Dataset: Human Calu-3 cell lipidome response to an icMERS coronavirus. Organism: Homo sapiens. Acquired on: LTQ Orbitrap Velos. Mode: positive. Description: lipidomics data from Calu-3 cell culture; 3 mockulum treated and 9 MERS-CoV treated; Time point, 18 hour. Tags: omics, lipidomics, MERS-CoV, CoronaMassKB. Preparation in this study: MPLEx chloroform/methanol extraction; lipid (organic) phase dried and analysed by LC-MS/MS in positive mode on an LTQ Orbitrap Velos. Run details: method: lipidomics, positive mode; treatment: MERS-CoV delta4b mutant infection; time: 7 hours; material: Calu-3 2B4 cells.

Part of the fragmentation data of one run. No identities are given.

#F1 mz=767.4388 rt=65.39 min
msms = {339.968: 24.0, 375.348: 36.5, 393.361: 100.0, 620.711: 19.2, 642.711: 22.8, 647.679: 32.3, 669.565: 39.1, 707.565: 41.7, 708.703: 27.7, 749.819: 28.0}

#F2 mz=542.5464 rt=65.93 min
msms = {469.287: 4.2, 482.509: 4.6, 484.400: 4.7, 486.275: 4.6, 487.259: 5.2, 495.445: 4.9, 506.379: 3.7, 507.459: 12.0, 524.404: 31.9, 525.531: 100.0}

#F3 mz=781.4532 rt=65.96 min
msms = {339.978: 19.3, 389.366: 42.8, 407.409: 100.0, 763.753: 4.9, 764.410: 14.8}

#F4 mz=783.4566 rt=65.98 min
msms = {389.411: 52.1, 390.405: 32.7, 391.414: 41.7, 407.459: 100.0, 408.474: 75.0, 409.451: 89.3, 723.575: 59.8, 724.561: 38.3, 765.662: 28.2, 766.491: 46.2}

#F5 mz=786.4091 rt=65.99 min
msms = {184.011: 50.5, 339.288: 9.4, 364.295: 9.6, 392.351: 100.0, 395.389: 27.0, 420.389: 16.6, 448.400: 61.7, 474.428: 13.3, 645.795: 6.8, 768.761: 32.1}

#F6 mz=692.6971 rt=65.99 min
msms = {95.085: 6.2, 97.100: 4.6, 102.084: 2.8, 109.101: 4.1, 132.000: 2.8, 184.073: 100.0, 287.065: 3.2, 364.935: 3.3, 504.194: 2.8, 692.695: 27.4}

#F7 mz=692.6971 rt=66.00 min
msms = {183.995: 28.8, 309.234: 4.3, 398.428: 5.1, 551.592: 5.3, 577.604: 6.6, 632.617: 11.5, 634.715: 21.6, 657.698: 8.3, 674.615: 100.0, 675.557: 41.8}

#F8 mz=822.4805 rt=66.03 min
msms = {184.011: 100.0, 549.525: 5.9, 639.679: 4.7, 681.707: 8.2, 724.636: 8.5, 762.644: 4.1, 763.642: 73.0, 779.693: 34.7, 804.859: 19.4, 805.761: 5.8}

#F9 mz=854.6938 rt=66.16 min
msms = {184.016: 100.0, 504.452: 2.5, 655.730: 2.8, 712.723: 6.7, 713.730: 15.4, 794.727: 9.3, 795.749: 12.7, 810.724: 15.0, 811.710: 19.4, 836.890: 4.2}

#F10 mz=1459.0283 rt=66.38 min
msms = {575.534: 21.9, 839.483: 16.4, 853.479: 68.6, 857.444: 33.4, 867.572: 52.1, 871.476: 100.0, 885.532: 87.5, 897.536: 33.0, 899.515: 36.1, 1441.363: 13.8}

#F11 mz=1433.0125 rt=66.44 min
msms = {841.719: 49.0, 843.808: 46.6, 849.578: 61.3, 853.154: 46.4, 858.640: 53.4, 871.626: 67.4, 1372.399: 72.2, 1373.352: 79.0, 1397.445: 72.6, 1415.183: 100.0}

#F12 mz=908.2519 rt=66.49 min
msms = {149.044: 15.8, 184.073: 100.0, 221.084: 29.4, 281.050: 19.9, 341.017: 27.9, 343.015: 14.0, 355.069: 29.8, 356.069: 13.5, 357.067: 16.2, 359.027: 13.4}

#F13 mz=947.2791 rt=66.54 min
msms = {100.111: 7.0, 124.999: 3.2, 163.192: 2.1, 184.073: 100.0, 345.102: 2.2, 363.350: 2.6, 367.285: 2.5, 422.889: 2.0, 875.265: 2.3, 887.122: 2.2}

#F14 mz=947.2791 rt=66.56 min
msms = {864.694: 17.5, 865.742: 71.2, 884.919: 20.2, 886.835: 27.7, 887.770: 43.2, 888.804: 38.6, 889.776: 18.1, 928.861: 100.0, 929.832: 61.6, 930.689: 16.8}

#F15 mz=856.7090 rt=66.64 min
msms = {183.971: 100.0, 715.672: 12.6, 838.828: 3.8}

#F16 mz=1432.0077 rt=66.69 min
msms = {575.375: 40.4, 577.478: 18.6, 849.729: 24.3, 853.543: 24.4, 857.640: 51.2, 1132.006: 18.8, 1372.067: 41.7, 1373.643: 19.2, 1413.428: 47.6, 1414.210: 100.0}

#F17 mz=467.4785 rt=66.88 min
msms = {243.217: 58.2, 271.271: 82.1, 285.305: 77.1, 299.322: 99.0, 313.361: 97.6, 327.367: 100.0, 341.395: 93.8, 355.413: 88.1, 369.408: 86.6, 383.455: 72.5}

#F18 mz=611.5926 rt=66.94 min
msms = {313.207: 14.8, 355.032: 24.2, 356.072: 29.8, 357.077: 14.7, 551.595: 6.3, 553.343: 6.5, 555.335: 5.6, 593.574: 100.0, 594.588: 16.5, 611.600: 94.4}

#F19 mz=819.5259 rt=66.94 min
msms = {95.085: 3.8, 97.101: 4.0, 111.116: 3.5, 124.999: 3.0, 146.981: 16.5, 184.073: 100.0, 185.076: 20.4, 186.077: 7.9, 673.646: 5.2, 695.630: 4.8}

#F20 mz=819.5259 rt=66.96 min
msms = {183.962: 21.5, 321.972: 13.0, 445.472: 38.0, 463.484: 62.5, 634.618: 20.0, 673.675: 78.0, 695.666: 100.0, 721.693: 7.2, 801.857: 19.8, 802.725: 8.9}

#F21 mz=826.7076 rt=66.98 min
msms = {111.043: 6.6, 146.981: 14.5, 184.073: 100.0, 222.013: 8.1, 441.319: 5.4, 551.501: 32.7, 553.444: 10.2, 621.614: 17.0, 643.596: 6.6, 767.588: 32.0}

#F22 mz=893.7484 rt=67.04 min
msms = {146.981: 21.4, 184.073: 100.0, 185.075: 8.9, 234.205: 4.3, 473.346: 4.7, 497.307: 5.0, 521.372: 4.8, 688.639: 4.5, 699.613: 4.4, 731.458: 4.3}

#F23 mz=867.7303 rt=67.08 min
msms = {120.966: 7.5, 124.999: 5.7, 146.981: 80.9, 164.008: 5.0, 184.073: 100.0, 185.076: 8.8, 599.497: 6.7, 662.679: 20.7, 684.658: 84.5, 808.652: 11.9}

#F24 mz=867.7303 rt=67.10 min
msms = {474.432: 2.1, 684.784: 4.3, 726.723: 3.4, 743.782: 4.8, 782.718: 14.0, 807.891: 7.6, 808.728: 100.0, 809.348: 3.1, 824.747: 2.3, 849.712: 8.0}

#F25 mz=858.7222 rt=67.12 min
msms = {184.040: 84.4, 185.042: 17.3, 281.193: 66.7, 282.172: 12.5, 575.571: 65.8, 576.569: 37.7, 599.641: 43.8, 600.654: 34.9, 601.593: 100.0, 602.592: 66.1}

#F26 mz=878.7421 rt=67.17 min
msms = {97.101: 7.6, 111.116: 5.0, 124.999: 3.3, 146.981: 40.1, 184.073: 100.0, 603.533: 6.0, 673.646: 26.3, 695.628: 19.7, 819.621: 51.1, 820.626: 6.6}

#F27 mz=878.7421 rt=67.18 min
msms = {579.559: 66.5, 603.632: 100.0, 604.601: 2.6, 819.732: 52.7, 860.980: 3.4, 861.742: 7.4}

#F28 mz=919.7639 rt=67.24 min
msms = {125.000: 5.4, 146.982: 17.4, 184.072: 100.0, 185.076: 10.0, 436.214: 4.8, 463.209: 5.0, 550.597: 6.3, 639.139: 30.4, 730.568: 4.9, 832.585: 23.7}

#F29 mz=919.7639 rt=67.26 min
msms = {639.111: 65.7, 832.691: 36.4, 837.684: 32.7, 859.636: 71.0, 860.728: 94.4, 861.849: 60.8, 884.894: 28.1, 901.063: 29.6, 901.909: 100.0, 902.790: 34.1}

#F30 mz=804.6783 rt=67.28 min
msms = {183.961: 100.0, 184.841: 4.7, 605.594: 31.6, 619.680: 3.0, 663.639: 3.4, 745.610: 2.7, 785.835: 2.6, 786.758: 4.8}

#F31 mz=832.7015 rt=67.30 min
msms = {184.004: 100.0, 184.968: 24.4, 186.010: 8.6, 355.076: 3.2, 633.669: 3.6, 647.719: 4.0, 689.794: 2.8, 691.746: 37.0, 773.599: 5.4, 814.774: 10.8}

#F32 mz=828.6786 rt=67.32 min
msms = {184.009: 100.0, 392.384: 3.3, 406.449: 3.3, 588.592: 2.5, 629.697: 5.8, 687.740: 12.1, 768.850: 6.9, 769.712: 29.7, 810.835: 15.6, 811.733: 4.9}

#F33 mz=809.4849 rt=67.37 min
msms = {340.042: 17.1, 435.459: 100.0, 749.612: 3.4, 750.627: 2.3, 791.870: 4.6, 792.568: 8.8}

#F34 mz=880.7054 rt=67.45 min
msms = {183.973: 63.3, 604.566: 4.9, 605.550: 7.7, 739.792: 6.3, 819.649: 7.7, 820.687: 100.0, 821.651: 80.1, 837.700: 11.3, 862.807: 3.5, 863.674: 2.9}

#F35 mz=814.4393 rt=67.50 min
msms = {184.073: 100.0, 207.997: 4.2, 339.288: 50.2, 367.319: 4.9, 392.290: 3.6, 395.351: 6.6, 423.382: 23.0, 451.414: 6.6, 476.384: 10.7, 814.442: 69.6}

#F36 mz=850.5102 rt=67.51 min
msms = {146.981: 26.7, 184.073: 100.0, 274.968: 6.0, 399.994: 4.1, 400.996: 9.4, 576.506: 3.7, 645.616: 12.1, 667.597: 8.6, 674.948: 4.4, 791.589: 26.4}

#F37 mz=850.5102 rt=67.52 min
msms = {183.986: 5.9, 576.544: 7.2, 651.609: 3.9, 667.740: 3.2, 709.790: 2.9, 791.648: 100.0, 807.668: 5.6, 832.177: 3.2, 832.863: 3.9, 833.720: 3.8}

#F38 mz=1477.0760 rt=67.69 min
msms = {601.575: 32.1, 602.583: 33.3, 873.515: 16.4, 874.571: 17.9, 875.567: 94.1, 876.536: 100.0, 877.590: 7.3, 878.640: 7.3, 899.608: 7.1, 900.587: 8.6}

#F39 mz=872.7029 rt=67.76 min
msms = {183.972: 100.0, 505.334: 5.6, 601.264: 4.7, 608.539: 3.9, 687.670: 14.8, 812.868: 5.0, 813.689: 6.9, 853.909: 6.5, 854.802: 17.3, 855.549: 6.9}

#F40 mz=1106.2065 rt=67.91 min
msms = {296.331: 5.7, 297.334: 4.0, 535.600: 2.1, 552.607: 57.2, 553.610: 100.0, 554.612: 48.1, 555.614: 5.4}

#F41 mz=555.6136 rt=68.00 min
msms = {296.331: 27.7, 297.334: 64.3, 298.337: 40.8, 299.340: 3.2, 300.325: 3.0, 301.329: 7.6, 302.332: 4.5, 536.603: 38.6, 537.606: 7.4, 555.615: 100.0}

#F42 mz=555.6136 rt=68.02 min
msms = {296.493: 11.9, 297.469: 26.2, 298.464: 15.9, 536.830: 100.0}

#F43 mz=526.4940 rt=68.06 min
msms = {508.582: 100.0, 509.446: 97.2}

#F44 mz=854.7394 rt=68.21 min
msms = {184.073: 100.0, 553.443: 3.9, 579.533: 14.4, 581.476: 2.0, 649.641: 2.4, 795.612: 10.0}

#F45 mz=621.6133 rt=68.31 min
msms = {155.073: 47.0, 169.214: 36.2, 197.101: 38.4, 211.145: 43.3, 225.256: 48.0, 239.208: 59.5, 297.273: 67.0, 347.409: 77.4, 365.382: 100.0, 603.638: 86.3}

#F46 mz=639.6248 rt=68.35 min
msms = {144.957: 9.2, 172.972: 21.3, 201.048: 52.0, 311.291: 8.7, 313.304: 7.6, 580.507: 11.0, 581.586: 9.0, 583.480: 16.3, 621.600: 100.0, 622.567: 36.7}

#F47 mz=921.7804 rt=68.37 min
msms = {111.117: 3.5, 124.999: 3.7, 146.981: 25.6, 184.073: 32.3, 185.076: 4.1, 296.330: 14.0, 370.403: 7.0, 534.591: 4.3, 552.605: 100.0, 639.137: 3.8}

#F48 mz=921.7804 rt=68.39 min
msms = {493.599: 11.0, 522.616: 13.0, 552.615: 100.0, 648.649: 10.8, 738.724: 12.6, 861.784: 12.2, 862.673: 59.7, 863.789: 11.3, 903.901: 28.6, 904.856: 13.9}

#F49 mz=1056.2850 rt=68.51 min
msms = {280.995: 33.8, 355.060: 100.0, 356.061: 43.2, 357.097: 32.1, 429.143: 41.9, 431.155: 29.6, 505.186: 32.4, 996.042: 40.4, 1038.028: 97.3, 1039.040: 58.1}

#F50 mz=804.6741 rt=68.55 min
msms = {184.003: 100.0, 521.615: 17.6, 522.618: 37.1, 533.535: 39.6, 547.546: 26.6, 549.597: 13.4, 561.586: 12.1, 605.641: 38.4, 786.867: 31.2, 787.775: 16.3}

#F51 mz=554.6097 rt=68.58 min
msms = {296.549: 26.7, 297.527: 32.1, 535.856: 100.0}

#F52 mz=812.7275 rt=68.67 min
msms = {95.085: 4.1, 120.966: 12.7, 146.981: 10.3, 179.035: 4.5, 184.073: 100.0, 185.077: 4.2, 207.997: 84.8, 339.287: 7.9, 605.547: 23.1, 627.530: 13.0}

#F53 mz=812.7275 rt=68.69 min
msms = {474.374: 7.2, 537.526: 100.0, 539.591: 9.7, 605.552: 6.7, 627.582: 19.6, 725.625: 6.7, 753.564: 14.8, 754.687: 9.8, 794.937: 18.7, 795.719: 25.0}

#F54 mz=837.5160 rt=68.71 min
msms = {340.017: 13.0, 445.509: 56.4, 462.449: 4.4, 463.509: 100.0, 778.709: 4.0, 819.337: 3.0, 820.472: 14.2}

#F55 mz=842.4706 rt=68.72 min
msms = {313.314: 10.3, 392.311: 12.2, 495.470: 51.1, 521.507: 62.7, 569.484: 23.2, 571.523: 7.2, 597.540: 37.7, 625.567: 28.5, 824.936: 11.2, 825.749: 100.0}

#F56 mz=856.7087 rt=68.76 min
msms = {183.958: 100.0, 592.530: 3.2, 771.666: 9.5, 796.667: 2.5, 797.649: 2.3, 798.708: 2.0, 838.852: 4.7, 839.780: 3.4}

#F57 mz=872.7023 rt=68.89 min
msms = {183.951: 100.0, 543.528: 8.6, 569.604: 9.7, 619.599: 20.7, 645.653: 11.8, 687.790: 14.3, 813.818: 10.6, 814.874: 8.3, 854.902: 28.2, 855.718: 16.2}

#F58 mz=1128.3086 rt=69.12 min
msms = {149.044: 53.4, 221.083: 98.2, 225.042: 40.8, 281.050: 95.5, 285.009: 36.1, 299.060: 49.0, 341.016: 96.8, 355.068: 100.0, 359.027: 35.0, 546.368: 39.9}

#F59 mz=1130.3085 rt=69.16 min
msms = {281.054: 42.0, 355.067: 99.0, 429.064: 100.0, 430.107: 57.5, 431.113: 49.1, 546.416: 66.2, 547.531: 74.3, 552.716: 59.0, 578.768: 55.9, 1113.078: 48.7}

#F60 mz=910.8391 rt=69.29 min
msms = {95.085: 6.2, 109.101: 2.9, 124.999: 7.4, 146.981: 2.9, 184.073: 100.0, 185.076: 12.8, 186.076: 4.0, 341.017: 4.8, 850.886: 3.5, 892.927: 4.6}
